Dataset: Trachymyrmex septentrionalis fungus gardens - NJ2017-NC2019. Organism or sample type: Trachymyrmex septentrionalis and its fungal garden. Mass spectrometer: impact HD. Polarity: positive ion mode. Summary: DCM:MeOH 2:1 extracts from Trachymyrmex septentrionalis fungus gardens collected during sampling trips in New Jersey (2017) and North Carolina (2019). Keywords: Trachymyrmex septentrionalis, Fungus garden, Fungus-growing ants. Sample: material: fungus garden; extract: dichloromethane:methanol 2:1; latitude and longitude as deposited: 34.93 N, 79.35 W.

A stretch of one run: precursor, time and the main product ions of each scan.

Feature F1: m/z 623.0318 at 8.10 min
623.0329 ... 100%; 620.7071 ... 7%; 558.0143 ... 32%; 541.0059 ... 10%; 540.0043 ... 86%; 477.9862 ... 28%; 475.9880 ... 19%; 457.9814 ... 4%; 455.9839 ... 17%; 415.9670 ... 13%; 413.9712 ... 13%; 393.9659 ... 19%; 373.9566 ... 4%; 353.9444 ... 5%; 352.9355 ... 4%; 351.9506 ... 10%; 331.9461 ... 9%; 329.9486 ... 4%; 291.9275 ... 4%; 289.9320 ... 9%; 269.9240 ... 4%

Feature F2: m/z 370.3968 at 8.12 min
370.3961 ... 100%; 368.4142 ... 7%; 368.3797 ... 4%; 353.3870 ... 6%; 352.3858 ... 22%; 85.0697 ... 2%

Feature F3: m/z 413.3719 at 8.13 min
413.3747 ... 11%; 411.4315 ... 62%; 411.3674 ... 5%; 410.4307 ... 100%; 394.4408 ... 8%; 369.3834 ... 10%; 368.3809 ... 15%; 296.3168 ... 5%; 255.1975 ... 4%; 240.2569 ... 10%; 212.2201 ... 8%; 195.0813 ... 4%; 156.1513 ... 10%; 149.1088 ... 4%; 147.0932 ... 6%; 130.0961 ... 5%; 123.0564 ... 7%; 123.0161 ... 6%; 119.0600 ... 7%; 109.0374 ... 17%; 97.0348 ... 4%; 95.0549 ... 6%

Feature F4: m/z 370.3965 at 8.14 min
370.3962 ... 100%; 368.4172 ... 7%; 368.3816 ... 4%; 353.3892 ... 7%; 352.3858 ... 22%; 285.0004 ... 1%; 209.0646 ... 2%; 62.0255 ... 1%

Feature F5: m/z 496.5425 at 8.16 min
496.5403 ... 100%; 494.5258 ... 17%; 494.3095 ... 3%; 494.2269 ... 3%; 479.5412 ... 4%; 478.5303 ... 9%; 437.1917 ... 3%; 318.7714 ... 3%; 300.3188 ... 5%; 297.3224 ... 5%; 296.3183 ... 31%; 272.2774 ... 4%; 269.2920 ... 12%; 268.2868 ... 48%; 254.2699 ... 3%; 251.1128 ... 3%; 241.2505 ... 3%; 240.2551 ... 22%; 221.0930 ... 3%; 212.2211 ... 5%; 179.0545 ... 3%; 123.0148 ... 3%

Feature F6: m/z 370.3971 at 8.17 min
370.3962 ... 100%; 368.4177 ... 5%; 368.3759 ... 1%; 353.3895 ... 5%; 352.3848 ... 21%; 284.9916 ... 1%; 85.0735 ... 1%

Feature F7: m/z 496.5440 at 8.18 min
496.5424 ... 100%; 494.5240 ... 21%; 493.4581 ... 3%; 479.5359 ... 4%; 478.5303 ... 12%; 297.3211 ... 6%; 296.3207 ... 26%; 272.2775 ... 3%; 269.2902 ... 7%; 268.2870 ... 42%; 241.2582 ... 4%; 240.2511 ... 27%

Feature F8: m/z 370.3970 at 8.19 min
370.3968 ... 100%; 368.4178 ... 9%; 353.3938 ... 3%; 352.3854 ... 22%; 71.0520 ... 1%

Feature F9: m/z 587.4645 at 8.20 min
587.4630 ... 100%; 585.4454 ... 44%; 584.6030 ... 5%; 558.0101 ... 6%; 333.2187 ... 3%; 332.2195 ... 16%; 331.2151 ... 76%; 311.2829 ... 4%; 209.1015 ... 4%; 181.0652 ... 4%; 177.0312 ... 3%; 95.0556 ... 5%

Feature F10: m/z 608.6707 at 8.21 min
608.6710 ... 100%; 606.6474 ... 3%; 606.4626 ... 3%; 606.4199 ... 2%; 605.5145 ... 4%; 605.4601 ... 3%; 590.6536 ... 5%; 356.3783 ... 2%; 355.0614 ... 5%; 353.3891 ... 5%; 352.3843 ... 14%; 300.3167 ... 3%; 299.0451 ... 2%; 297.3229 ... 3%; 296.3200 ... 21%; 285.0000 ... 2%; 237.0945 ... 3%; 209.0980 ... 2%; 193.0624 ... 2%; 181.0583 ... 2%; 167.0354 ... 2%; 111.0914 ... 2%

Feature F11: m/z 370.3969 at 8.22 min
370.3969 ... 100%; 368.4171 ... 5%; 353.3867 ... 6%; 352.3842 ... 20%; 62.0299 ... 1%; 58.0319 ... 1%

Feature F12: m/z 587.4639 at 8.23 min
587.4644 ... 100%; 585.4453 ... 8%; 584.5934 ... 3%; 558.0137 ... 2%; 332.2198 ... 9%; 331.2144 ... 51%; 283.2498 ... 2%; 197.0573 ... 2%; 177.0319 ... 2%; 109.0378 ... 2%; 90.9454 ... 2%

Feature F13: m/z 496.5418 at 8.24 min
496.5420 ... 100%; 494.5277 ... 19%; 494.4697 ... 5%; 494.2665 ... 2%; 494.2153 ... 3%; 479.5345 ... 5%; 478.5345 ... 8%; 297.3236 ... 7%; 296.3212 ... 21%; 295.1368 ... 2%; 272.2819 ... 4%; 269.2891 ... 9%; 268.2876 ... 46%; 254.2738 ... 3%; 244.2498 ... 7%; 242.2694 ... 3%; 241.2524 ... 5%; 240.2541 ... 19%; 225.0571 ... 2%; 223.0786 ... 3%; 212.2211 ... 3%; 149.1106 ... 2%

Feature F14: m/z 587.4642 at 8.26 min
587.4637 ... 100%; 585.5140 ... 5%; 585.4817 ... 5%; 585.4514 ... 5%; 584.5875 ... 2%; 558.0109 ... 3%; 527.3987 ... 1%; 333.2223 ... 1%; 332.2188 ... 10%; 331.2147 ... 59%; 283.2547 ... 2%; 209.0974 ... 2%; 174.0814 ... 1%

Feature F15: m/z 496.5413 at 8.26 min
496.5419 ... 100%; 494.5254 ... 29%; 494.4681 ... 2%; 479.5315 ... 4%; 478.5346 ... 10%; 352.3839 ... 2%; 318.7817 ... 3%; 297.3208 ... 5%; 296.3187 ... 20%; 283.2509 ... 3%; 272.2788 ... 7%; 269.2898 ... 7%; 268.2878 ... 41%; 241.2568 ... 6%; 240.2539 ... 19%; 237.0907 ... 2%; 212.2248 ... 2%; 197.0576 ... 3%; 123.0173 ... 3%; 85.0714 ... 4%

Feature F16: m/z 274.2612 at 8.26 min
274.2608 ... 100%; 257.2557 ... 6%; 256.2489 ... 21%; 254.2330 ... 8%; 230.2327 ... 7%; 212.2180 ... 6%; 106.0609 ... 9%; 88.0456 ... 5%

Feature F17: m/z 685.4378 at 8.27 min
685.4368 ... 100%

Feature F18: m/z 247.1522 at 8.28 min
189.0912 ... 3%; 165.0916 ... 11%; 148.0648 ... 25%; 124.0612 ... 100%; 107.0323 ... 7%

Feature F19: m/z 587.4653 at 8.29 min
587.4646 ... 100%; 585.5988 ... 2%; 585.5200 ... 5%; 585.4776 ... 4%; 558.0139 ... 4%; 332.2187 ... 17%; 331.2154 ... 74%; 123.0150 ... 2%

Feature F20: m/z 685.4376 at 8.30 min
685.4376 ... 100%

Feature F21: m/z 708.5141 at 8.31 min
708.5092 ... 3%; 706.5994 ... 3%; 705.5990 ... 5%; 705.5203 ... 2%; 666.4617 ... 2%; 665.4613 ... 8%; 664.4583 ... 37%; 663.4551 ... 65%; 609.3956 ... 7%; 608.3931 ... 39%; 607.3911 ... 94%; 554.3408 ... 2%; 553.3335 ... 9%; 552.3294 ... 39%; 551.3275 ... 100%; 497.2685 ... 4%; 496.2679 ... 27%; 495.2643 ... 88%; 440.2058 ... 5%; 439.2000 ... 16%; 384.1362 ... 1%; 383.1384 ... 2%

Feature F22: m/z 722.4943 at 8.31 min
720.6130 ... 1%; 703.4435 ... 2%; 687.4434 ... 1%; 686.4416 ... 30%; 685.4377 ... 100%; 665.4604 ... 1%; 664.4599 ... 5%; 663.4546 ... 10%; 609.3988 ... 1%; 608.3929 ... 7%; 607.3907 ... 14%; 553.3344 ... 1%; 552.3306 ... 7%; 551.3272 ... 16%; 496.2664 ... 4%; 495.2628 ... 16%; 439.1992 ... 3%

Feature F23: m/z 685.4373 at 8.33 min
685.4370 ... 100%

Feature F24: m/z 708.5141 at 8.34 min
708.5110 ... 2%; 706.5953 ... 3%; 705.6044 ... 3%; 665.4590 ... 9%; 664.4592 ... 30%; 663.4550 ... 68%; 610.4030 ... 2%; 609.3962 ... 10%; 608.3932 ... 42%; 607.3902 ... 90%; 554.3383 ... 1%; 553.3327 ... 8%; 552.3313 ... 37%; 551.3265 ... 100%; 498.2706 ... 1%; 497.2672 ... 6%; 496.2675 ... 29%; 495.2630 ... 92%; 441.2025 ... 1%; 440.2007 ... 5%; 439.1982 ... 16%; 383.1303 ... 2%

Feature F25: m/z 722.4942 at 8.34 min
703.4474 ... 1%; 687.4435 ... 1%; 686.4404 ... 29%; 685.4372 ... 100%; 665.4603 ... 1%; 664.4561 ... 5%; 663.4545 ... 11%; 609.3956 ... 2%; 608.3948 ... 7%; 607.3911 ... 15%; 553.3329 ... 1%; 552.3312 ... 7%; 551.3270 ... 19%; 496.2661 ... 5%; 495.2633 ... 17%; 439.1994 ... 3%

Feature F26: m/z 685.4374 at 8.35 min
685.4370 ... 100%

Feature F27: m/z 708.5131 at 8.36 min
708.5159 ... 2%; 706.6014 ... 2%; 705.5925 ... 2%; 688.4708 ... 1%; 665.4617 ... 8%; 664.4581 ... 37%; 663.4545 ... 70%; 609.3976 ... 9%; 608.3947 ... 43%; 607.3914 ... 90%; 553.3321 ... 8%; 552.3291 ... 40%; 551.3270 ... 100%; 498.2727 ... 1%; 497.2683 ... 5%; 496.2669 ... 26%; 495.2625 ... 86%; 440.2031 ... 5%; 439.1982 ... 16%; 383.1381 ... 3%; 363.1637 ... 1%

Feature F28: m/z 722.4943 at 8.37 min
703.4467 ... 1%; 687.4432 ... 2%; 686.4409 ... 30%; 685.4376 ... 100%; 665.4637 ... 2%; 664.4588 ... 4%; 663.4565 ... 10%; 609.3994 ... 1%; 608.3943 ... 7%; 607.3913 ... 16%; 553.3328 ... 1%; 552.3309 ... 7%; 551.3273 ... 19%; 496.2663 ... 6%; 495.2630 ... 19%; 439.1981 ... 4%

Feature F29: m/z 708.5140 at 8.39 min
708.5056 ... 1%; 706.6023 ... 2%; 705.5939 ... 2%; 687.4773 ... 1%; 666.4678 ... 1%; 665.4619 ... 7%; 664.4579 ... 32%; 663.4542 ... 67%; 610.4018 ... 1%; 609.3972 ... 8%; 608.3948 ... 40%; 607.3907 ... 89%; 553.3342 ... 6%; 552.3311 ... 39%; 551.3278 ... 100%; 497.2692 ... 5%; 496.2674 ... 29%; 495.2636 ... 88%; 440.2016 ... 6%; 439.1991 ... 17%; 383.1310 ... 3%

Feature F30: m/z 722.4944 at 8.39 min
703.4470 ... 1%; 687.4419 ... 1%; 686.4405 ... 29%; 685.4374 ... 100%; 665.4611 ... 1%; 664.4585 ... 5%; 663.4542 ... 11%; 609.3960 ... 2%; 608.3941 ... 8%; 607.3909 ... 17%; 553.3322 ... 1%; 552.3297 ... 7%; 551.3271 ... 20%; 496.2669 ... 6%; 495.2632 ... 18%; 439.1979 ... 4%

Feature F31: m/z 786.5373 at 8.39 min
665.4625 ... 2%; 664.4574 ... 11%; 663.4535 ... 23%; 609.3976 ... 2%; 608.3955 ... 12%; 607.3903 ... 27%; 553.3315 ... 2%; 552.3312 ... 13%; 551.3279 ... 30%; 497.2689 ... 1%; 496.2647 ... 7%; 495.2637 ... 23%; 439.1989 ... 3%; 127.0605 ... 2%; 125.0618 ... 9%; 124.0615 ... 100%; 123.0665 ... 3%; 122.0698 ... 2%

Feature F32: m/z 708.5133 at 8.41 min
708.5109 ... 1%; 706.6049 ... 2%; 705.6008 ... 1%; 666.4622 ... 2%; 665.4629 ... 7%; 664.4589 ... 34%; 663.4543 ... 63%; 609.3985 ... 9%; 608.3934 ... 38%; 607.3909 ... 82%; 553.3348 ... 9%; 552.3303 ... 38%; 551.3274 ... 100%; 497.2698 ... 4%; 496.2675 ... 28%; 495.2628 ... 82%; 440.2023 ... 5%; 439.1987 ... 16%; 383.1345 ... 2%

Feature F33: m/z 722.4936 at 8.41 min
703.4463 ... 2%; 687.4453 ... 2%; 686.4409 ... 29%; 685.4374 ... 100%; 665.4618 ... 1%; 664.4573 ... 6%; 663.4552 ... 11%; 609.3966 ... 2%; 608.3949 ... 8%; 607.3909 ... 19%; 553.3337 ... 1%; 552.3307 ... 8%; 551.3274 ... 22%; 497.2695 ... 1%; 496.2669 ... 6%; 495.2629 ... 20%; 440.2014 ... 1%; 439.1977 ... 4%

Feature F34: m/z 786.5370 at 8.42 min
665.4615 ... 2%; 664.4578 ... 14%; 663.4547 ... 24%; 609.3992 ... 4%; 608.3952 ... 14%; 607.3909 ... 34%; 553.3341 ... 2%; 552.3317 ... 14%; 551.3272 ... 33%; 497.2682 ... 2%; 496.2651 ... 7%; 495.2628 ... 22%; 439.1977 ... 3%; 125.0612 ... 9%; 124.0616 ... 100%; 123.0658 ... 3%; 122.0707 ... 3%

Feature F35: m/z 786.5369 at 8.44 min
665.4579 ... 2%; 664.4544 ... 11%; 663.4540 ... 18%; 609.3958 ... 2%; 608.3925 ... 12%; 607.3895 ... 29%; 553.3316 ... 3%; 552.3304 ... 12%; 551.3268 ... 29%; 497.2692 ... 1%; 496.2644 ... 9%; 495.2630 ... 26%; 440.2001 ... 1%; 439.1986 ... 5%; 125.0617 ... 10%; 124.0615 ... 100%; 123.0671 ... 3%; 122.0706 ... 3%

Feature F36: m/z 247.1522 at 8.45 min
165.0942 ... 8%; 148.0629 ... 29%; 125.0651 ... 11%; 124.0615 ... 100%; 107.0351 ... 8%

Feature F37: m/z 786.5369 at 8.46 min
665.4651 ... 2%; 664.4591 ... 11%; 663.4556 ... 21%; 609.3962 ... 3%; 608.3935 ... 13%; 607.3914 ... 35%; 553.3347 ... 3%; 552.3298 ... 14%; 551.3265 ... 32%; 497.2711 ... 1%; 496.2647 ... 9%; 495.2638 ... 25%; 440.2038 ... 2%; 439.1982 ... 5%; 125.0623 ... 11%; 124.0616 ... 100%; 123.0664 ... 3%; 122.0712 ... 2%

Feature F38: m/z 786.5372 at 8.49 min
665.4589 ... 3%; 664.4602 ... 8%; 663.4536 ... 19%; 609.3943 ... 2%; 608.3937 ... 12%; 607.3902 ... 29%; 553.3301 ... 2%; 552.3306 ... 11%; 551.3265 ... 30%; 496.2665 ... 8%; 495.2629 ... 25%; 440.2061 ... 2%; 439.1977 ... 4%; 125.0612 ... 11%; 124.0614 ... 100%; 123.0663 ... 2%; 122.0694 ... 1%

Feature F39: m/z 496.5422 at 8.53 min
496.5423 ... 100%; 494.5644 ... 21%; 494.5229 ... 16%; 494.2728 ... 2%; 493.2272 ... 3%; 480.5361 ... 2%; 479.5347 ... 5%; 478.5332 ... 13%; 445.3928 ... 5%; 324.3551 ... 3%; 297.3230 ... 5%; 296.3191 ... 21%; 272.2813 ... 6%; 269.2913 ... 6%; 268.2877 ... 49%; 267.1069 ... 2%; 244.2510 ... 4%; 241.2570 ... 5%; 240.2545 ... 23%; 237.0960 ... 5%; 223.0804 ... 4%; 212.2216 ... 2%

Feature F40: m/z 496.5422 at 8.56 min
496.5414 ... 100%; 494.5639 ... 17%; 494.5250 ... 13%; 494.4726 ... 3%; 479.5337 ... 6%; 478.5370 ... 8%; 297.3181 ... 6%; 296.3202 ... 13%; 283.2469 ... 2%; 272.2806 ... 4%; 269.2929 ... 8%; 268.2879 ... 38%; 254.2704 ... 3%; 241.2588 ... 4%; 240.2530 ... 21%; 237.0941 ... 2%; 212.2210 ... 8%; 209.0617 ... 2%; 179.0496 ... 2%; 123.0165 ... 4%

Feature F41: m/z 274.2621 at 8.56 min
274.2605 ... 100%; 272.2475 ... 5%; 256.2494 ... 16%; 254.2351 ... 10%; 212.2222 ... 8%; 148.0650 ... 6%; 106.0590 ... 13%; 100.0483 ... 5%; 88.0470 ... 5%; 70.0318 ... 12%

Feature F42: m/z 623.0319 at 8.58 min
623.0312 ... 100%; 620.7067 ... 9%; 558.0146 ... 29%; 541.0057 ... 10%; 540.0035 ... 72%; 477.9837 ... 34%; 475.9923 ... 18%; 457.9787 ... 4%; 455.9821 ... 15%; 415.9644 ... 8%; 413.9720 ... 9%; 395.9602 ... 4%; 393.9633 ... 26%; 373.9509 ... 5%; 353.9487 ... 4%; 351.9522 ... 5%; 331.9440 ... 8%; 329.9491 ... 5%; 311.2841 ... 4%; 290.9168 ... 5%; 289.9327 ... 4%; 125.9659 ... 4%

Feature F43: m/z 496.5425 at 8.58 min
496.5423 ... 100%; 494.5621 ... 23%; 494.4641 ... 2%; 479.5345 ... 3%; 478.5302 ... 10%; 352.3806 ... 3%; 324.3552 ... 2%; 297.3236 ... 5%; 296.3205 ... 21%; 283.2493 ... 3%; 272.2811 ... 3%; 269.2910 ... 6%; 268.2870 ... 37%; 254.2681 ... 2%; 251.1078 ... 2%; 241.2565 ... 6%; 240.2531 ... 24%; 237.0977 ... 3%; 235.1133 ... 2%; 184.1874 ... 2%; 123.0171 ... 2%; 121.0741 ... 3%

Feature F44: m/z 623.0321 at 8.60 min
623.0329 ... 100%; 620.7086 ... 10%; 558.0135 ... 27%; 541.0086 ... 13%; 540.0026 ... 86%; 477.9853 ... 26%; 475.9893 ... 18%; 457.9781 ... 6%; 455.9832 ... 18%; 416.9497 ... 6%; 415.9677 ... 11%; 413.9688 ... 12%; 393.9644 ... 18%; 351.9535 ... 5%; 349.9558 ... 4%; 333.9390 ... 4%; 331.9453 ... 9%; 291.9261 ... 6%; 289.9267 ... 6%

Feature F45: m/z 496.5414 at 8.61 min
496.5424 ... 100%; 494.5656 ... 15%; 494.5231 ... 9%; 494.3844 ... 3%; 494.2231 ... 2%; 479.5334 ... 5%; 478.5301 ... 10%; 437.2013 ... 2%; 420.3014 ... 2%; 336.7936 ... 2%; 318.7794 ... 4%; 300.3172 ... 2%; 297.3237 ... 3%; 296.3220 ... 22%; 283.2493 ... 2%; 269.2883 ... 9%; 268.2879 ... 38%; 241.2548 ... 3%; 240.2552 ... 28%; 237.0921 ... 5%; 95.0581 ... 2%

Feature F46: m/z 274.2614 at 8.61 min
274.2616 ... 100%; 272.2446 ... 7%; 256.2471 ... 16%; 255.2321 ... 5%; 254.2345 ... 5%; 230.1192 ... 5%; 212.2191 ... 10%; 106.0585 ... 6%; 100.0468 ... 6%; 88.0450 ... 5%

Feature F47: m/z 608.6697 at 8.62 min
608.6701 ... 100%; 606.6572 ... 6%; 606.4134 ... 2%; 605.5136 ... 2%; 605.4204 ... 3%; 591.6666 ... 2%; 590.6600 ... 4%; 356.3828 ... 2%; 353.3892 ... 4%; 352.3844 ... 18%; 324.3563 ... 2%; 300.3135 ... 3%; 298.3325 ... 3%; 297.3246 ... 3%; 296.3199 ... 18%; 177.1418 ... 2%; 123.0144 ... 2%; 95.0542 ... 2%

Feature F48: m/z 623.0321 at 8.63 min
623.0312 ... 100%; 620.7060 ... 8%; 559.0219 ... 5%; 558.0165 ... 31%; 541.0059 ... 9%; 540.0038 ... 82%; 493.9964 ... 4%; 477.9852 ... 34%; 475.9906 ... 23%; 457.9771 ... 7%; 455.9844 ... 10%; 415.9655 ... 9%; 413.9716 ... 9%; 393.9634 ... 15%; 353.9481 ... 8%; 351.9498 ... 4%; 331.9467 ... 10%; 289.9293 ... 5%

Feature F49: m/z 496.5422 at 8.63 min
496.5411 ... 100%; 494.5589 ... 13%; 493.4496 ... 5%; 493.2621 ... 3%; 479.5358 ... 3%; 478.5341 ... 13%; 437.1878 ... 2%; 336.8057 ... 2%; 318.7800 ... 3%; 297.3224 ... 3%; 296.3174 ... 17%; 283.2507 ... 2%; 272.2837 ... 7%; 269.2874 ... 7%; 268.2879 ... 41%; 258.2647 ... 2%; 244.2505 ... 2%; 241.2592 ... 10%; 240.2532 ... 21%; 237.0922 ... 3%; 163.0513 ... 2%; 123.0157 ... 5%

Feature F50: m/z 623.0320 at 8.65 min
623.0319 ... 100%; 621.5280 ... 5%; 620.7084 ... 14%; 558.0150 ... 22%; 541.0110 ... 9%; 540.0029 ... 88%; 478.9754 ... 6%; 477.9875 ... 38%; 475.9892 ... 18%; 457.9818 ... 5%; 455.9836 ... 13%; 415.9641 ... 10%; 413.9718 ... 13%; 395.9614 ... 5%; 393.9643 ... 26%; 353.9489 ... 5%; 352.9382 ... 6%; 351.9489 ... 10%; 331.9444 ... 13%; 290.9128 ... 5%; 289.9288 ... 5%; 287.9371 ... 8%

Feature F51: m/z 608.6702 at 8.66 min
608.6701 ... 100%; 606.6564 ... 6%; 606.5175 ... 4%; 606.4000 ... 4%; 605.5276 ... 3%; 605.4255 ... 4%; 591.6635 ... 3%; 590.6588 ... 5%; 590.6105 ... 3%; 356.3762 ... 2%; 353.3909 ... 6%; 352.3844 ... 18%; 297.3249 ... 5%; 296.3210 ... 19%; 282.3061 ... 2%

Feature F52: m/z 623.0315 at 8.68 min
623.0324 ... 100%; 620.7092 ... 11%; 559.0221 ... 6%; 558.0132 ... 27%; 541.0061 ... 13%; 540.0051 ... 87%; 478.9916 ... 5%; 477.9831 ... 38%; 475.9921 ... 23%; 457.9823 ... 5%; 455.9834 ... 14%; 415.9656 ... 18%; 413.9711 ... 14%; 393.9644 ... 21%; 353.9470 ... 5%; 351.9543 ... 8%; 349.9536 ... 4%; 331.9444 ... 12%; 291.9259 ... 4%; 289.9327 ... 6%; 248.9661 ... 4%; 204.9561 ... 4%

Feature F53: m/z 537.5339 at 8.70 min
537.5365 ... 3%; 535.3002 ... 2%; 534.5533 ... 1%; 520.5394 ... 2%; 311.2827 ... 8%; 300.2975 ... 5%; 299.2938 ... 21%; 284.2803 ... 7%; 283.2708 ... 19%; 282.2669 ... 100%; 281.2835 ... 14%; 268.2860 ... 5%; 264.2578 ... 3%; 257.2537 ... 2%; 256.2490 ... 10%; 254.2343 ... 2%; 249.0976 ... 2%; 239.2240 ... 2%; 123.0157 ... 2%; 109.0770 ... 2%

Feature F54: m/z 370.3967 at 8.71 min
370.3962 ... 100%; 368.4173 ... 8%; 353.3876 ... 6%; 352.3878 ... 21%

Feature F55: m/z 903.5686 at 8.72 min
903.5685 ... 100%; 887.5659 ... 15%; 886.5689 ... 18%; 885.5643 ... 17%; 662.3095 ... 10%; 661.3032 ... 10%; 607.2877 ... 26%; 606.2859 ... 66%; 593.2809 ... 7%; 592.2728 ... 5%; 576.2630 ... 9%; 575.2668 ... 26%; 549.2788 ... 7%; 548.2789 ... 13%; 522.2527 ... 6%; 521.2490 ... 15%; 520.2438 ... 53%; 519.2386 ... 13%; 515.2474 ... 5%; 493.2514 ... 6%; 492.2488 ... 13%; 460.2230 ... 13%

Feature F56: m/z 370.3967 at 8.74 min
370.3964 ... 100%; 368.4170 ... 6%; 353.3891 ... 7%; 352.3853 ... 22%; 209.0639 ... 1%

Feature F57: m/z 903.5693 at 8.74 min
903.5667 ... 100%; 901.5504 ... 5%; 887.5706 ... 8%; 886.5615 ... 16%; 885.5549 ... 13%; 662.3062 ... 7%; 661.3030 ... 20%; 635.2927 ... 7%; 607.2840 ... 17%; 606.2859 ... 44%; 593.2758 ... 12%; 576.2639 ... 9%; 575.2656 ... 20%; 548.2740 ... 13%; 521.2468 ... 16%; 520.2437 ... 45%; 519.2371 ... 12%; 516.2342 ... 5%; 515.2434 ... 10%; 505.2190 ... 6%; 492.2489 ... 13%; 460.2203 ... 10%

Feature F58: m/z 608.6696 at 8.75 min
608.6711 ... 100%; 606.6485 ... 6%; 605.4290 ... 3%; 591.6559 ... 5%; 590.6583 ... 7%; 356.3817 ... 3%; 353.3911 ... 3%; 353.2358 ... 3%; 352.3855 ... 23%; 323.1353 ... 2%; 297.3260 ... 8%; 296.3191 ... 21%; 282.2625 ... 2%; 263.1073 ... 3%; 179.0828 ... 2%; 123.0173 ... 4%

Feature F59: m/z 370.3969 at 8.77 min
370.3959 ... 100%; 368.4176 ... 10%; 353.3883 ... 3%; 352.3837 ... 20%; 311.1302 ... 1%; 58.0314 ... 2%

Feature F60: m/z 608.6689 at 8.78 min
608.6707 ... 100%; 606.6579 ... 3%; 605.4868 ... 3%; 605.4222 ... 6%; 605.3697 ... 3%; 591.6671 ... 3%; 590.6599 ... 12%; 403.2667 ... 2%; 356.3790 ... 2%; 353.3893 ... 8%; 352.3862 ... 27%; 311.2778 ... 2%; 300.3211 ... 2%; 297.3252 ... 6%; 296.3214 ... 22%; 283.2513 ... 3%; 251.1151 ... 2%; 235.0811 ... 2%; 123.0148 ... 3%; 83.0541 ... 2%

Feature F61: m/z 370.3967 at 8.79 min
370.3969 ... 100%; 368.4171 ... 9%; 353.3876 ... 6%; 352.3857 ... 30%; 244.0426 ... 2%; 58.0304 ... 2%

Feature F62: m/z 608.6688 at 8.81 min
608.6692 ... 100%; 606.6526 ... 5%; 606.4205 ... 2%; 605.4791 ... 3%; 605.4307 ... 4%; 605.3950 ... 4%; 605.3218 ... 3%; 591.6566 ... 3%; 590.6537 ... 7%; 539.4490 ... 2%; 428.3605 ... 3%; 356.3773 ... 2%; 354.3262 ... 2%; 353.3854 ... 4%; 352.3869 ... 15%; 309.1232 ... 2%; 300.3183 ... 2%; 297.3266 ... 5%; 296.3215 ... 18%; 109.0747 ... 2%

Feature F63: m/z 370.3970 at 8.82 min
370.3968 ... 100%; 368.4186 ... 9%; 368.2103 ... 2%; 353.3887 ... 5%; 352.3862 ... 23%; 312.3158 ... 2%; 197.0641 ... 2%; 183.0469 ... 2%; 137.0355 ... 1%
